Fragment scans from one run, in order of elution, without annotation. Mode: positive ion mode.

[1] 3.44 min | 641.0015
picco 185.0035: 25 / picco 232.9223: 48 / picco 248.9885: 30 / picco 313.1122: 25 / picco 342.1173: 38 / picco 357.9622: 39 / picco 369.1749: 24 / picco 432.8292: 34 / picco 447.8419: 27 / picco 470.2678: 25 / picco 477.0181: 30 / picco 512.2056: 46 / picco 512.5778: 35 / picco 513.8223: 30 / picco 518.0041: 30 / picco 532.1066: 58 / picco 532.9960: 24 / picco 543.2702: 35 / picco 562.0424: 25 / picco 582.0035: 30 / picco 592.8256: 34 / picco 594.6964: 39 / picco 597.3854: 39 / picco 599.9420: 35 / picco 602.0350: 100 / picco 603.0220: 65 / picco 606.0447: 42 / picco 608.7226: 30 / picco 614.7636: 34 / picco 641.0091: 65.

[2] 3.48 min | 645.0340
picco 177.0542: 57 / picco 183.0522: 70 / picco 212.9172: 59 / picco 217.0368: 55 / picco 222.9005: 43 / picco 224.9688: 98 / picco 234.9345: 45 / picco 238.9454: 57 / picco 257.0556: 64 / picco 307.9785: 36 / picco 376.8257: 64 / picco 392.8460: 43 / picco 414.8952: 55 / picco 425.1955: 41 / picco 427.9924: 89 / picco 428.1758: 41 / picco 428.7311: 80 / picco 430.8466: 45 / picco 437.1443: 100 / picco 455.9852: 43 / picco 463.2654: 39 / picco 505.5175: 45 / picco 529.0741: 39 / picco 548.8047: 36 / picco 561.9415: 39 / picco 575.0596: 52 / picco 577.9524: 57 / picco 582.8801: 61 / picco 583.8016: 73 / picco 603.0247: 73 / picco 621.8274: 50 / picco 641.0026: 57 / picco 641.5005: 68.

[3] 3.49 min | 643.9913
picco 80.9469: 31 / picco 225.9681: 35 / picco 235.0782: 22 / picco 288.9310: 30 / picco 306.9247: 32 / picco 317.0708: 36 / picco 317.8852: 22 / picco 356.9116: 32 / picco 357.2334: 29 / picco 361.8478: 39 / picco 366.9804: 30 / picco 370.0125: 23 / picco 374.9495: 36 / picco 399.0084: 25 / picco 422.4292: 43 / picco 422.8156: 23 / picco 454.9632: 34 / picco 474.8849: 26 / picco 496.8757: 21 / picco 518.9866: 29 / picco 529.1323: 30 / picco 540.9703: 26 / picco 578.9409: 31 / picco 584.8868: 27 / picco 587.7291: 31 / picco 591.9224: 29 / picco 602.0133: 100 / picco 602.1121: 38 / picco 603.0245: 31 / picco 641.0040: 69 / picco 641.3222: 32 / picco 641.7556: 22.

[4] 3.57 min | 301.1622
picco 129.0491: 6 / picco 155.0643: 6 / picco 167.9440: 4 / picco 184.1807: 6 / picco 184.9568: 6 / picco 194.9421: 4 / picco 198.9344: 4 / picco 211.0903: 4 / picco 212.9562: 12 / picco 218.8864: 6 / picco 230.8751: 6 / picco 235.9678: 4 / picco 255.1599: 11 / picco 256.9416: 6 / picco 257.1573: 6 / picco 259.1493: 5 / picco 272.8982: 4 / picco 279.0487: 4 / picco 283.1593: 6 / picco 289.8805: 4 / picco 299.0996: 3 / picco 299.2686: 4 / picco 301.1640: 100.

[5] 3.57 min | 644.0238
picco 121.1028: 42 / picco 144.8399: 100 / picco 221.0475: 64 / picco 246.9131: 71 / picco 274.9314: 53 / picco 276.9856: 44 / picco 302.1473: 62 / picco 340.8433: 36 / picco 376.8536: 53 / picco 381.2212: 49 / picco 384.3979: 53 / picco 386.8228: 38 / picco 401.1437: 40 / picco 413.0757: 40 / picco 444.0405: 49 / picco 461.2282: 47 / picco 468.7961: 91 / picco 476.9861: 38 / picco 517.6884: 40 / picco 559.9957: 49 / picco 562.0154: 42 / picco 567.9782: 44 / picco 572.8877: 58 / picco 583.0265: 58 / picco 602.0231: 40 / picco 606.0525: 36 / picco 618.8586: 36 / picco 624.2958: 47 / picco 639.7093: 44 / picco 640.9575: 76 / picco 641.0302: 73 / picco 641.5233: 58 / picco 642.0222: 98.

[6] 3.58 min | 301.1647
picco 115.0726: 8 / picco 120.0293: 8 / picco 133.0856: 9 / picco 166.9492: 7 / picco 168.9276: 9 / picco 192.0004: 8 / picco 204.9308: 9 / picco 216.9741: 9 / picco 235.9615: 13 / picco 236.9786: 5 / picco 245.2948: 5 / picco 246.8811: 8 / picco 255.1543: 7 / picco 257.1226: 9 / picco 267.1614: 7 / picco 272.1636: 7 / picco 274.9186: 7 / picco 276.8910: 6 / picco 278.0804: 8 / picco 280.0274: 7 / picco 281.0434: 7 / picco 281.1817: 9 / picco 283.1766: 13 / picco 296.9794: 12 / picco 297.9323: 6 / picco 298.8576: 6 / picco 299.1454: 10 / picco 301.1606: 100.

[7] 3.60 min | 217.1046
picco 84.9616: 8 / picco 92.9008: 6 / picco 132.9892: 8 / picco 174.9586: 12 / picco 195.0167: 11 / picco 198.1809: 6 / picco 212.9474: 14 / picco 217.1014: 100.

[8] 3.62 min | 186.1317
picco 77.0233: 4 / picco 79.0225: 6 / picco 84.9604: 6 / picco 114.9746: 4 / picco 118.9453: 5 / picco 119.9755: 4 / picco 121.0646: 5 / picco 127.0907: 12 / picco 130.1610: 5 / picco 145.1062: 11 / picco 146.9602: 4 / picco 161.0976: 5 / picco 163.1140: 100 / picco 176.0330: 7 / picco 181.0097: 5 / picco 181.1255: 63 / picco 181.9496: 4 / picco 182.1242: 6 / picco 186.1317: 19.

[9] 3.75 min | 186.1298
picco 75.0253: 5 / picco 84.9596: 9 / picco 89.0398: 9 / picco 93.0387: 17 / picco 105.9353: 6 / picco 108.0540: 7 / picco 116.0611: 6 / picco 117.9838: 8 / picco 118.9400: 5 / picco 123.9345: 6 / picco 123.9552: 11 / picco 124.0790: 7 / picco 127.0880: 8 / picco 128.9521: 6 / picco 129.0885: 5 / picco 132.9643: 7 / picco 135.9425: 5 / picco 143.9702: 9 / picco 145.0631: 9 / picco 145.1038: 35 / picco 162.1040: 8 / picco 163.1188: 100 / picco 165.1161: 8 / picco 177.9752: 11 / picco 179.9943: 7 / picco 181.1256: 89 / picco 181.9478: 20 / picco 182.1276: 10.

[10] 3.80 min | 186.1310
picco 75.0270: 16 / picco 79.0195: 9 / picco 81.0007: 7 / picco 93.0358: 9 / picco 95.0139: 6 / picco 110.0479: 5 / picco 127.0938: 19 / picco 129.0547: 9 / picco 132.9722: 10 / picco 136.9517: 7 / picco 141.9584: 10 / picco 145.1057: 22 / picco 145.9277: 11 / picco 154.1058: 12 / picco 157.1023: 8 / picco 163.1145: 100 / picco 174.9835: 6 / picco 176.0625: 12 / picco 181.1254: 35 / picco 181.9499: 13 / picco 186.1302: 31.

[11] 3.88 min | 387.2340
picco 118.0946: 3 / picco 128.0839: 3 / picco 149.0721: 4 / picco 155.1028: 2 / picco 174.0591: 3 / picco 176.1436: 3 / picco 181.1220: 3 / picco 200.0036: 2 / picco 221.1569: 3 / picco 239.9192: 2 / picco 251.1656: 3 / picco 256.1787: 2 / picco 279.8363: 4 / picco 283.0926: 3 / picco 315.0613: 2 / picco 323.0296: 4 / picco 327.0887: 2 / picco 329.0371: 4 / picco 339.0311: 2 / picco 348.8800: 3 / picco 352.3510: 2 / picco 365.9180: 2 / picco 367.0084: 2 / picco 367.1541: 3 / picco 383.8726: 2 / picco 385.2396: 2 / picco 387.2313: 100.

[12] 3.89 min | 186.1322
picco 75.0264: 14 / picco 79.0198: 6 / picco 93.0354: 6 / picco 99.0643: 8 / picco 107.0524: 14 / picco 114.9763: 10 / picco 127.0935: 8 / picco 143.9360: 6 / picco 145.1048: 26 / picco 155.9742: 6 / picco 161.9101: 9 / picco 163.1137: 100 / picco 163.9428: 7 / picco 164.0623: 11 / picco 166.0774: 11 / picco 167.1034: 7 / picco 181.1280: 60.

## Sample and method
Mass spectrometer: maXis
Study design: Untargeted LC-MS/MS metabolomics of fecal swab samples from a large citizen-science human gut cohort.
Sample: run type: blank
Project: AmericanGut3K dataset
